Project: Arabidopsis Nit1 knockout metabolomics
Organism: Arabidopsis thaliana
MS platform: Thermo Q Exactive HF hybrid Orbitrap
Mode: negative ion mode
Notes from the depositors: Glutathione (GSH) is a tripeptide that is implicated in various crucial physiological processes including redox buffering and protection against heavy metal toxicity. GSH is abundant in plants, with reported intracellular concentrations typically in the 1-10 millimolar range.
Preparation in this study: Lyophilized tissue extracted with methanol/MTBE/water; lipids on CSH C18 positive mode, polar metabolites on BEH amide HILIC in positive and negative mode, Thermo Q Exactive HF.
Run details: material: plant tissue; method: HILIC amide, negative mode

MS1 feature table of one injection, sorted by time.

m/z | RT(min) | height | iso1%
239.0925 | 1.01 | 1.0e6 | 16
195.1022 | 1.01 | 7.7e5 | 12
151.1119 | 1.01 | 7.5e5 | 9
107.0239 | 1.01 | 7.1e5 | -
116.0243 | 1.01 | 6.9e5 | -
106.0399 | 1.01 | 5.2e5 | -
148.0507 | 1.01 | 4.7e5 | -
351.2214 | 1.01 | 3.3e5 | -
161.0459 | 1.01 | 2.8e5 | -
146.0350 | 1.01 | 2.8e5 | -
211.0973 | 1.01 | 2.7e5 | -
293.1796 | 1.01 | 2.2e6 | 16
337.2059 | 1.01 | 4.6e5 | -
138.0121 | 1.01 | 3.8e5 | -
92.0242 | 1.01 | 2.6e5 | -
109.0396 | 1.02 | 2.3e6 | 5
181.0500 | 1.02 | 1.5e6 | 10
122.0348 | 1.02 | 7.8e5 | 16
135.0190 | 1.02 | 4.3e5 | -
268.9431 | 1.02 | 3.3e5 | -
285.9333 | 1.02 | 2.8e5 | -
226.1083 | 1.02 | 2.2e5 | -
95.0239 | 1.03 | 2.2e6 | -
279.1638 | 1.03 | 1.2e6 | 16
138.0186 | 1.03 | 7.2e5 | 8
108.0192 | 1.03 | 5.6e5 | -
206.9965 | 1.03 | 4.7e5 | -
120.0192 | 1.03 | 3.7e5 | -
80.0242 | 1.03 | 3.1e5 | -
323.1900 | 1.03 | 2.5e5 | -
81.0082 | 1.03 | 2.2e5 | -
184.0510 | 1.04 | 2.5e6 | 10
106.0399 | 1.04 | 1.7e6 | 3
428.0926 | 1.04 | 1.4e6 | 20
98.0236 | 1.04 | 1.1e6 | -
218.8170 | 1.04 | 5.9e5 | -
220.8140 | 1.04 | 5.3e5 | -
157.0399 | 1.04 | 4.4e5 | -
221.0453 | 1.04 | 4.0e5 | -
69.0081 | 1.04 | 2.8e5 | -
156.0308 | 1.04 | 2.3e5 | -
84.9854 | 1.05 | 1.8e6 | -
264.8301 | 1.05 | 1.6e6 | -
309.1745 | 1.05 | 9.0e5 | 17
266.8268 | 1.05 | 7.3e5 | -
142.9129 | 1.05 | 3.7e5 | -
248.8594 | 1.05 | 3.1e5 | -
324.8414 | 1.05 | 2.4e5 | -
92.0242 | 1.05 | 7.0e5 | -
119.0240 | 1.05 | 2.2e5 | -
350.1258 | 1.05 | 2.2e5 | -
178.8798 | 1.06 | 2.9e6 | 2
158.9240 | 1.06 | 1.9e6 | -
121.0284 | 1.06 | 1.5e6 | -
285.8411 | 1.06 | 1.2e6 | -
200.8806 | 1.06 | 1.1e6 | 3
201.8763 | 1.06 | 8.0e5 | -
224.0926 | 1.06 | 6.2e5 | -
227.8654 | 1.06 | 5.6e5 | -
381.2322 | 1.06 | 4.7e5 | -
197.8861 | 1.06 | 4.6e5 | -
142.9523 | 1.06 | 4.0e5 | -
244.9092 | 1.06 | 3.9e5 | -
228.8639 | 1.06 | 3.9e5 | -
160.9199 | 1.06 | 2.5e5 | -
233.8571 | 1.06 | 2.4e5 | -
230.8592 | 1.06 | 2.4e5 | -
248.9219 | 1.06 | 2.3e5 | -
158.9002 | 1.07 | 1.4e6 | 6
138.9396 | 1.07 | 1.3e6 | 3
155.9056 | 1.07 | 6.8e5 | -
154.9137 | 1.07 | 3.8e5 | -
251.1323 | 1.07 | 2.9e5 | -
121.0284 | 1.08 | 8.0e5 | -
191.0192 | 1.08 | 2.6e5 | -
353.2007 | 1.08 | 5.9e5 | -
339.2002 | 1.08 | 3.9e5 | 29
169.0135 | 1.08 | 2.5e5 | -
266.8268 | 1.09 | 1.6e6 | -
206.8542 | 1.09 | 1.3e6 | -
191.0491 | 1.09 | 1.3e6 | -
184.0510 | 1.09 | 7.7e5 | -
231.0509 | 1.09 | 7.3e5 | 13
208.8507 | 1.09 | 4.7e5 | -
147.0476 | 1.09 | 4.0e5 | -
440.0661 | 1.09 | 3.6e5 | 20
241.8614 | 1.09 | 3.5e5 | -
262.8347 | 1.09 | 2.5e5 | -
511.9459 | 1.09 | 2.1e5 | -
61.9870 | 1.10 | 3.2e6 | -
107.0239 | 1.10 | 1.7e6 | 5
241.8235 | 1.10 | 1.6e6 | -
243.8205 | 1.10 | 1.1e6 | -
301.8350 | 1.10 | 5.7e5 | -
186.9031 | 1.10 | 4.3e5 | -
142.9129 | 1.10 | 3.4e5 | -
303.8319 | 1.10 | 2.7e5 | -
225.8530 | 1.10 | 2.5e5 | -
235.0545 | 1.10 | 2.4e5 | -
245.8173 | 1.10 | 2.3e5 | -
